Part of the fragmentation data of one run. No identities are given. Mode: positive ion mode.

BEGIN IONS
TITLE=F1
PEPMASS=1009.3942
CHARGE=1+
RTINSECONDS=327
216.0648 1
223.1072 1
256.0900 1
261.0924 1
272.0892 21
472.2087 34
473.2050 2
516.1980 100
516.6567 1
517.1974 2
END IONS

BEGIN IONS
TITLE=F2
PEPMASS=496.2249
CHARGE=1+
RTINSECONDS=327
121.0646 6
150.0904 28
159.1170 16
196.0954 67
199.1122 13
201.1281 8
203.1055 9
211.1484 8
222.0757 10
227.1063 51
228.1102 6
237.1259 21
245.1172 37
246.1185 8
247.1210 7
251.1095 6
255.1371 25
265.1223 23
278.1018 9
283.1328 41
301.1424 32
396.1760 6
432.2173 13
434.2344 9
452.2442 11
460.2083 49
478.2207 100
496.2308 54
END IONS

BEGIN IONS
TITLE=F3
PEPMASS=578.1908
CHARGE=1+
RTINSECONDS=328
107.0843 1
150.0901 1
187.1068 2
221.1901 2
239.0707 5
241.0844 5
247.1457 1
256.0914 14
285.8563 1
286.0726 2
288.0579 1
345.0976 9
361.1105 5
376.1497 8
418.1612 91
418.2305 3
418.4940 3
419.1730 3
474.1812 21
498.1817 4
505.1366 4
560.1617 1
575.4551 3
578.1984 100
END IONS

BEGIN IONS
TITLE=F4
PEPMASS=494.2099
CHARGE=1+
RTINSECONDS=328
93.0694 3
137.0594 4
159.0806 2
159.1167 5
171.1157 4
173.1315 2
183.1151 2
185.0950 3
199.1118 28
201.1274 12
210.1037 4
217.1226 4
227.1067 58
228.1092 2
232.0959 7
234.1106 3
245.1167 100
246.1202 2
250.1079 34
283.1333 3
354.1318 4
392.1826 2
430.1990 2
450.2263 3
458.1961 12
476.2060 33
477.2094 2
494.2165 32
END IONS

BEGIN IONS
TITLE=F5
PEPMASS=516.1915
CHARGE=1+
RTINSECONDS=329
145.0578 3
172.0727 18
181.1016 3
191.0536 5
213.1013 2
216.0612 4
223.1100 2
240.0822 2
241.0437 2
246.1175 2
254.0766 5
256.0954 3
272.0889 100
272.1413 2
279.1367 3
280.1415 3
283.0995 1
314.1006 3
323.1235 6
349.1577 1
353.1234 2
354.1319 1
366.1210 3
409.1368 2
410.1212 5
472.2080 50
473.2106 2
498.1884 2
END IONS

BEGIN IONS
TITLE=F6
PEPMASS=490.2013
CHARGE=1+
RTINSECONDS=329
185.1065 1
213.1024 46
228.0764 4
440.1722 100
441.1735 3
458.1834 1
472.1967 12
490.2079 7
END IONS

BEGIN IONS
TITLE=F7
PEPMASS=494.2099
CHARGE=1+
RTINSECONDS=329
43.0177 2
93.0694 2
121.0645 3
137.0602 3
143.0843 2
159.1168 7
171.1158 2
173.0979 2
185.0943 6
199.1122 30
201.1270 14
203.1075 3
204.1082 2
209.0970 2
210.1039 5
217.1223 3
227.1064 68
232.0968 11
234.1108 2
245.1170 100
250.1078 46
283.1332 3
354.1316 8
432.2148 4
450.2225 4
458.1956 12
476.2053 45
494.2166 41
END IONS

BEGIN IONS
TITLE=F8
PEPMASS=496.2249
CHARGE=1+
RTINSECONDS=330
150.0906 42
159.1167 22
173.0973 5
196.0959 61
199.1121 14
203.1036 7
217.1223 5
222.0754 13
227.1051 37
237.1250 4
239.1407 10
245.1161 45
246.1189 8
247.1255 5
255.1369 27
265.1223 18
278.0992 7
283.1325 39
301.1412 20
396.1805 9
432.2134 6
434.2299 11
450.2260 9
452.2408 9
460.2110 45
478.2201 100
479.2232 6
496.2294 41
END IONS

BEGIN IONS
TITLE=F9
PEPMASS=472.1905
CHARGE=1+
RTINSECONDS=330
102.0905 1
185.1086 2
201.0952 2
213.1017 58
214.1073 1
228.0771 6
240.0744 1
349.0945 1
390.1234 2
440.1708 100
440.8517 1
441.1721 4
442.2463 1
454.1800 1
END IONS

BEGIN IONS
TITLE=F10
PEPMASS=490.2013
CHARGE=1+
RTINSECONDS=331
185.1077 1
213.1023 43
228.0757 5
440.1720 100
441.1737 2
458.1821 1
472.1975 14
490.2079 6
END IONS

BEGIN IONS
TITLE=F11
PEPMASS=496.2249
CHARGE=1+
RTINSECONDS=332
150.0912 29
157.1016 4
159.1157 15
196.0959 69
199.1128 9
201.1273 7
203.1066 7
217.1200 5
222.0767 6
227.1061 32
228.1093 5
234.1111 5
237.1250 9
239.1440 6
245.1168 21
255.1356 18
257.1526 5
265.1222 20
278.1009 7
283.1318 39
301.1437 22
432.2165 9
434.2329 8
450.2271 14
460.2102 50
478.2214 100
479.2228 5
496.2321 35
END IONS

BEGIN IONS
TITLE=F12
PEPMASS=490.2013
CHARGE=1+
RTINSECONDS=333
185.1066 1
213.1023 42
228.0758 4
440.1718 100
441.1755 2
472.1969 14
490.2079 6
END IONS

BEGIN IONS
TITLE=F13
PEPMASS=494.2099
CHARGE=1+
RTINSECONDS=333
93.0696 3
137.0593 4
159.1160 5
171.1166 8
185.0958 6
197.1074 3
199.1114 39
201.1268 13
210.1027 7
217.1194 6
226.1015 2
227.1066 68
228.1060 3
232.0958 6
245.1167 100
246.1212 2
250.1077 55
326.1375 2
354.1315 4
414.1626 13
432.2169 2
450.2260 2
458.1523 2
458.1952 13
459.1597 5
476.1660 3
476.2047 40
494.2152 44
END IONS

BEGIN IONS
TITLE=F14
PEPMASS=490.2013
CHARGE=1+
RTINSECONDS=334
213.1028 39
228.0766 4
440.1721 100
441.1750 2
458.1828 1
472.1975 11
490.2085 6
END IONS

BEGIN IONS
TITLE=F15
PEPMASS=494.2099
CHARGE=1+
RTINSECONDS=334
93.0697 2
137.0591 4
147.0783 2
159.1167 6
171.1166 4
185.0956 4
191.0795 2
199.1113 33
201.1269 10
210.1024 6
217.1219 3
227.1064 59
232.0960 5
245.1168 100
246.1206 2
250.1075 56
330.1322 2
336.1260 2
354.1329 5
414.1628 3
432.2153 2
450.2258 2
458.1956 12
459.1597 2
476.1638 4
476.2066 34
477.2155 2
494.2163 36
END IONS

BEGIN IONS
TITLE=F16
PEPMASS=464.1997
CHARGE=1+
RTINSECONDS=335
93.0697 3
95.0497 1
109.0640 2
119.0495 1
137.0593 5
147.0795 1
157.1018 2
159.0800 4
159.1167 3
171.1165 3
173.1323 2
183.1164 2
185.0966 4
199.1111 40
201.1266 8
209.0962 1
210.1018 2
212.0833 1
217.1224 3
220.0965 25
227.1063 68
228.1102 1
245.1170 100
246.1209 2
324.1231 2
428.1848 5
446.1955 15
464.2055 12
END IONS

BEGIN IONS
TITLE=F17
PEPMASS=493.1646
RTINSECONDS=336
69.0341 15
173.0699 14
191.0815 57
197.1061 45
199.1118 59
201.1271 13
213.1028 45
214.1034 16
215.0819 15
215.1066 13
227.1050 60
241.0951 17
245.1154 14
250.1082 17
257.1272 11
270.0981 13
275.1006 28
285.0904 12
285.1219 100
303.0976 24
413.1601 15
425.1231 31
429.1887 12
443.1313 14
457.1856 26
461.1445 14
475.1624 93
493.1693 59
END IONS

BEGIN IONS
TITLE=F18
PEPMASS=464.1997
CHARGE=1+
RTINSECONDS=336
43.0179 1
93.0696 6
109.0657 1
119.0496 1
121.0649 1
137.0601 5
145.0651 2
147.0809 1
159.0799 3
159.1174 2
171.1165 4
173.1336 1
185.0958 3
186.1031 1
199.1116 38
201.1268 9
202.0850 1
209.0961 3
210.1029 2
217.1223 4
220.0966 21
227.1064 70
245.1172 100
246.1223 1
324.1221 2
428.1845 3
446.1959 16
464.2061 8
END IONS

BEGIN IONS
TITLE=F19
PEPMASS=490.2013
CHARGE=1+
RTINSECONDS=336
201.1021 1
213.1023 43
228.0754 5
440.1719 100
441.1740 2
472.1972 13
473.2026 1
END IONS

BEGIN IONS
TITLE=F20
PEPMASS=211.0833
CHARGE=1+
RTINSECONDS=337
43.0180 1
115.0532 1
142.0626 1
167.0607 4
168.0692 2
169.0758 29
193.0762 34
196.0474 1
211.0864 100
END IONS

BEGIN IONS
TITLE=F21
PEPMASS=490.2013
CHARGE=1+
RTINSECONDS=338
185.1084 1
213.1021 53
228.0759 3
440.1712 100
441.1758 4
458.1831 2
472.1973 13
472.2401 1
490.2084 7
END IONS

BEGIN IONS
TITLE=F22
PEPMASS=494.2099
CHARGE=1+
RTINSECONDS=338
93.0699 4
137.0600 4
159.1183 8
185.0953 9
191.0803 8
199.1123 26
201.1267 15
203.1072 5
210.1057 8
216.0851 3
219.0970 5
227.1069 52
232.0949 9
245.1164 100
250.1073 63
342.1378 6
354.1329 4
414.1645 4
427.1427 7
432.2171 7
448.2108 3
450.2271 6
456.1651 4
458.1945 16
459.1668 3
460.1742 4
476.2055 50
494.2157 67
END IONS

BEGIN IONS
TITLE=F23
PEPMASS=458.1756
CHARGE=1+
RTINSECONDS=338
185.1082 3
201.1017 2
213.1028 100
228.0765 11
240.0770 2
440.1713 51
441.1785 1
458.1807 8
END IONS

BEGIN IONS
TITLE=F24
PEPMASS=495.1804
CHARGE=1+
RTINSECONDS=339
186.0786 18
189.0651 3
191.0816 85
199.0840 2
227.1071 4
228.1107 3
241.0970 37
245.1152 5
246.1211 4
250.1082 3
255.0779 7
269.0919 11
270.0988 10
271.1069 6
273.0866 10
287.1020 10
381.1346 3
383.1126 4
409.1276 17
415.1410 3
427.1389 36
441.1553 15
459.1664 62
460.1736 77
477.1747 22
477.2069 5
478.2173 4
495.1870 100
END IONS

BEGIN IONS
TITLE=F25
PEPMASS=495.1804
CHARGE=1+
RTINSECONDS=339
120.0443 6
158.0610 3
173.0707 12
186.0549 3
186.0787 53
189.0659 7
191.0814 71
199.0864 19
199.1114 3
227.1061 3
241.0585 4
241.0968 100
242.1006 3
243.1125 5
255.0763 4
262.0927 3
269.0930 4
270.0995 43
271.1072 8
273.0872 3
287.1015 17
353.1378 5
381.1336 9
383.1127 11
409.1295 46
427.1385 13
460.1723 5
477.1747 10
END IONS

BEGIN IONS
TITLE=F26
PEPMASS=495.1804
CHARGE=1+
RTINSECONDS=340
173.0705 4
186.0784 19
189.0653 3
191.0815 81
199.0871 2
241.0968 33
245.1168 2
246.1199 1
255.0752 4
269.0906 9
270.0992 10
271.1075 5
273.0872 7
275.1027 2
287.1020 9
381.1320 2
383.1119 3
409.1288 18
413.1611 2
415.1390 1
427.1397 36
428.1412 1
441.1552 13
459.1660 62
460.1744 68
461.1771 2
477.1764 16
495.1878 100
END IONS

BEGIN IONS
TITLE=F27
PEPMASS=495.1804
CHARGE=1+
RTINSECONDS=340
120.0441 4
173.0707 11
186.0785 54
189.0650 6
191.0814 73
199.0866 17
199.1103 2
209.0707 3
238.0731 2
241.0605 2
241.0968 100
243.1126 4
255.0757 4
262.0950 3
269.0898 3
270.0995 39
271.1072 8
273.0880 2
287.1023 14
353.1377 3
381.1328 8
383.1128 10
409.1291 59
417.1548 2
427.1396 10
459.1649 3
460.1726 6
477.1753 11
END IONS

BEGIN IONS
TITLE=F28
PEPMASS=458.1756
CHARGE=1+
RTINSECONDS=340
185.1066 3
201.1026 2
213.1019 100
228.0752 11
273.1863 1
291.1945 3
337.1978 1
440.1707 49
458.1805 7
END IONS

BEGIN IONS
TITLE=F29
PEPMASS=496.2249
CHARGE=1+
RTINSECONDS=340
159.1151 9
186.0782 20
187.0832 12
191.0809 72
192.0847 46
196.0955 24
199.1105 8
211.1492 9
227.1055 12
241.0959 31
242.0998 27
255.1377 10
269.0909 7
270.0953 19
271.1035 13
283.1328 12
287.1013 7
288.1075 8
358.1645 10
410.1315 25
428.1420 46
434.2323 19
442.1566 12
460.1680 90
460.2073 18
461.1763 100
478.1786 35
478.2214 34
END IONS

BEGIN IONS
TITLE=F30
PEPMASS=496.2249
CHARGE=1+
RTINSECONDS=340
107.0488 14
150.0910 26
159.1154 13
173.0704 13
174.0738 12
186.0783 62
187.0806 40
191.0811 88
192.0847 50
196.0957 24
199.0869 19
199.1114 25
200.0896 21
227.1060 37
237.1261 12
241.0964 68
242.0997 92
245.1156 12
255.1370 13
270.0992 36
271.1041 43
288.1046 15
382.1347 18
384.1155 12
410.1311 100
428.1414 23
461.1774 15
478.1795 21
END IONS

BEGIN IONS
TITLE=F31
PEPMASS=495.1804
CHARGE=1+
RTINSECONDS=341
173.0704 3
186.0786 18
189.0651 4
191.0815 91
192.0850 2
199.0862 3
241.0965 33
245.1162 4
246.1192 2
251.1078 2
255.0763 5
269.0919 12
270.0992 11
271.1076 6
273.0873 8
275.1041 2
287.1028 8
383.1132 5
409.1293 17
413.1594 2
415.1407 2
427.1394 36
441.1557 10
459.1657 57
460.1738 72
461.1772 2
477.1754 17
495.1873 100
END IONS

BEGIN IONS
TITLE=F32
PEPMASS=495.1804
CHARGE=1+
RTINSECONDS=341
120.0441 4
173.0706 12
186.0786 47
189.0652 7
191.0813 83
199.0865 18
199.1121 4
200.1144 3
209.0700 3
227.1082 3
238.0719 3
241.0605 3
241.0971 100
242.1003 4
243.1124 4
255.0748 5
269.0921 3
270.0996 41
271.1068 7
287.1023 16
353.1384 4
381.1332 10
383.1145 9
409.1295 54
427.1398 13
459.1633 3
460.1722 6
477.1755 12
END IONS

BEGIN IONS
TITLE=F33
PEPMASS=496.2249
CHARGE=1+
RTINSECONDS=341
150.0909 21
159.1167 13
186.0783 12
187.0823 10
191.0814 88
192.0847 40
196.0972 41
199.1119 12
227.1074 16
241.0956 19
242.1004 28
245.1162 12
255.1374 10
265.1233 13
270.0974 14
283.1302 27
358.1622 10
410.1319 44
428.1427 62
432.2166 9
434.2318 33
442.1608 21
460.1689 86
460.2115 34
461.1766 100
478.1815 33
478.2203 46
496.2320 14
END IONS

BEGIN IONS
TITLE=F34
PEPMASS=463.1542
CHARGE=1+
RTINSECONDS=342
183.0913 96
186.0784 41
191.0815 100
199.0863 20
199.1127 8
211.0860 27
220.0972 13
227.0816 8
227.1049 17
231.1017 6
245.1165 28
255.1122 10
256.0813 9
257.0924 8
261.0868 8
273.0847 5
286.0966 5
330.1208 10
355.1541 9
357.1327 11
383.1477 11
401.1230 6
401.1594 46
427.1388 7
445.1523 11
446.1569 51
447.1596 6
463.1598 99
END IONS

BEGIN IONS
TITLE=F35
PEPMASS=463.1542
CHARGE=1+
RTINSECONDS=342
58.0282 2
137.0603 3
147.0574 5
154.0630 3
158.0863 2
171.0897 2
173.0708 9
183.0919 100
185.1080 3
186.0777 20
189.0652 3
191.0817 30
197.0727 5
199.0859 28
199.1121 11
211.0848 7
213.1004 3
215.0818 2
227.0802 8
227.1062 13
229.0975 4
248.0740 2
256.0838 13
257.0904 3
261.0869 6
273.0885 5
355.1518 2
463.1603 3
END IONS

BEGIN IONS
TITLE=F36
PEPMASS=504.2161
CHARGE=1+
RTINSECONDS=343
171.0918 4
187.0879 1
199.0864 100
200.0890 3
228.0764 24
229.0787 1
240.0773 2
381.1202 2
426.1553 10
END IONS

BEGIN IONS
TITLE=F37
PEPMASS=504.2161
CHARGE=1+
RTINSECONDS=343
117.0710 1
130.0637 1
144.0812 2
145.0488 1
154.0636 3
171.0917 100
172.0946 1
173.0703 1
199.0868 57
200.0907 2
228.0768 15
240.0749 5
END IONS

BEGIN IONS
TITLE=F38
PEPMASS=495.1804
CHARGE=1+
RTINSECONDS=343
186.0782 24
189.0649 4
191.0809 100
199.0872 3
199.1128 3
228.1095 4
241.0964 31
245.1160 5
246.1207 6
251.1094 3
255.0744 5
269.0908 9
270.0976 11
271.1069 5
273.0884 6
275.1026 2
287.1001 9
381.1321 5
383.1125 3
409.1286 21
427.1392 33
428.1428 2
441.1562 14
459.1656 57
460.1726 67
477.1770 14
478.1822 2
495.1861 80
END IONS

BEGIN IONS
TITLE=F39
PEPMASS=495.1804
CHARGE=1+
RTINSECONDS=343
120.0440 37
130.0645 36
132.0450 27
155.0601 25
158.0603 48
158.0827 31
169.0752 23
171.0917 95
173.0709 88
181.0763 100
182.0835 91
183.0910 30
185.0708 25
186.0780 71
189.0649 20
191.0811 42
197.0715 32
199.0853 93
199.1123 19
209.0712 83
210.0792 83
241.0958 99
270.1020 37
312.1101 29
336.1121 24
353.1387 26
355.1186 23
367.1149 24
END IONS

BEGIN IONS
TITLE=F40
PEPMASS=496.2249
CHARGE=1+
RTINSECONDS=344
150.0910 32
159.1177 33
186.0778 21
191.0804 87
192.0832 57
196.0959 72
199.1119 21
201.1269 30
227.1078 23
237.1264 40
239.1419 19
242.0997 39
245.1162 71
265.1205 19
270.0943 23
283.1313 78
301.1410 30
396.1756 32
410.1296 65
428.1414 58
434.2308 49
442.1601 24
460.1675 100
460.2108 99
461.1775 88
478.1770 52
478.2219 89
496.2297 23
END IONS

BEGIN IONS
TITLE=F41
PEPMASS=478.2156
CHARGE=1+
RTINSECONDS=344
43.0179 2
93.0697 4
109.0644 1
121.0654 2
137.0589 5
147.0804 2
159.0800 2
159.1172 3
171.1168 4
173.0947 2
173.1322 2
183.1156 2
185.0954 3
199.1122 44
201.1272 15
209.0951 2
210.1047 5
216.1011 5
217.1228 2
227.1065 80
228.1106 2
234.1124 44
245.1173 100
246.1201 2
338.1400 3
442.2007 7
460.2125 24
478.2223 28
END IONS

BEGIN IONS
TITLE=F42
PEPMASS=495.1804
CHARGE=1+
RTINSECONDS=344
120.0443 10
159.1183 10
186.0786 32
189.0653 9
191.0811 94
199.0838 7
215.0811 6
227.1034 20
241.0963 45
245.1186 6
251.1125 5
255.0767 7
269.0929 5
270.1001 6
271.1101 12
273.0834 18
275.1661 8
277.1482 6
287.1001 9
313.1163 5
409.1314 28
415.1395 5
427.1382 55
441.1573 11
459.1660 79
460.1737 80
477.1758 22
495.1869 100
END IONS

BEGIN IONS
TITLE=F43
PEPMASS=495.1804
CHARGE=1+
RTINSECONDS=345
173.0701 28
186.0540 12
186.0784 52
188.0682 6
191.0815 78
199.0872 25
199.1128 6
200.1183 6
201.1274 5
219.0779 10
227.1055 14
228.1109 5
241.0970 100
243.1151 8
245.1160 7
269.0926 9
270.1013 33
271.1068 6
287.1031 8
340.1071 9
381.1354 8
383.1159 14
395.0829 6
401.1238 9
409.1296 64
427.1396 14
460.1773 6
477.1761 11
END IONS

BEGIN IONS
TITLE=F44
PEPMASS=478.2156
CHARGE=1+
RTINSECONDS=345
43.0177 1
93.0699 3
109.0645 1
121.0652 1
137.0596 4
147.0802 1
159.0804 2
159.1174 3
171.1171 3
173.1329 2
183.1161 1
185.0962 2
199.1123 41
201.1275 11
209.0959 1
210.1038 6
216.1018 5
217.1224 3
227.1073 70
228.1102 1
234.1132 42
245.1179 100
246.1206 2
338.1385 3
378.1697 1
416.2220 1
442.2017 8
460.2124 23
END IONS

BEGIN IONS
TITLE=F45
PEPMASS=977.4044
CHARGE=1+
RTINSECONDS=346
256.0945 31
394.1265 1
456.2148 48
457.2177 2
500.2051 100
501.2064 5
END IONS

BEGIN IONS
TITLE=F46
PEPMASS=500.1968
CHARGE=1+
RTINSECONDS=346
121.0262 1
143.0448 1
147.0031 2
173.0955 1
200.1103 3
201.1247 1
223.1036 1
230.0783 1
240.1093 2
255.0850 3
256.0949 100
257.0964 4
337.1265 1
349.1671 2
350.1371 1
394.1257 2
456.2141 53
457.2200 2
500.2038 43
END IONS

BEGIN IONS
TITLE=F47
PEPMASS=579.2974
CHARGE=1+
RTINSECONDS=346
60.0440 75
61.0466 1
102.0911 100
245.1159 2
478.2229 10
END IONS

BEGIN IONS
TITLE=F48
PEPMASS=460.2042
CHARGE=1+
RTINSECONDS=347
159.1211 13
186.0788 8
186.1299 1
199.1127 10
210.0804 9
210.1024 15
227.1060 100
234.1133 47
302.1040 2
314.1463 6
414.2000 9
428.2100 12
442.1981 51
443.1938 4
END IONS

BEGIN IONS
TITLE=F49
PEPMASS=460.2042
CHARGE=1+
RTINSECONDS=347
71.0853 4
83.0832 5
97.0625 2
107.0488 3
107.0846 2
115.0566 2
126.0549 3
165.1580 3
177.1259 3
185.0967 7
186.2242 3
199.1096 21
199.1519 2
201.1272 2
210.1026 25
215.1060 3
227.1057 100
228.1116 6
232.1001 2
234.1121 47
243.1714 4
253.1563 2
257.1151 2
260.0888 2
288.1289 2
396.2231 5
442.2009 13
460.2106 21
END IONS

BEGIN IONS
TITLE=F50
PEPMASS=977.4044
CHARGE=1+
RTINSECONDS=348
256.0945 34
394.1251 1
456.2147 47
457.2172 1
500.2054 100
501.2074 5
END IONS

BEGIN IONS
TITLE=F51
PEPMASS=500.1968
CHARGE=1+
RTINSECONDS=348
149.0462 2
199.1107 1
223.1071 2
234.1115 1
256.0942 100
257.0982 3
350.1313 1
394.1232 3
456.2133 51
457.2059 3
END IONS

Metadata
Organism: Penicillium atrosanguineum
Acquired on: 6545 Q-TOF LC/MS
Preparation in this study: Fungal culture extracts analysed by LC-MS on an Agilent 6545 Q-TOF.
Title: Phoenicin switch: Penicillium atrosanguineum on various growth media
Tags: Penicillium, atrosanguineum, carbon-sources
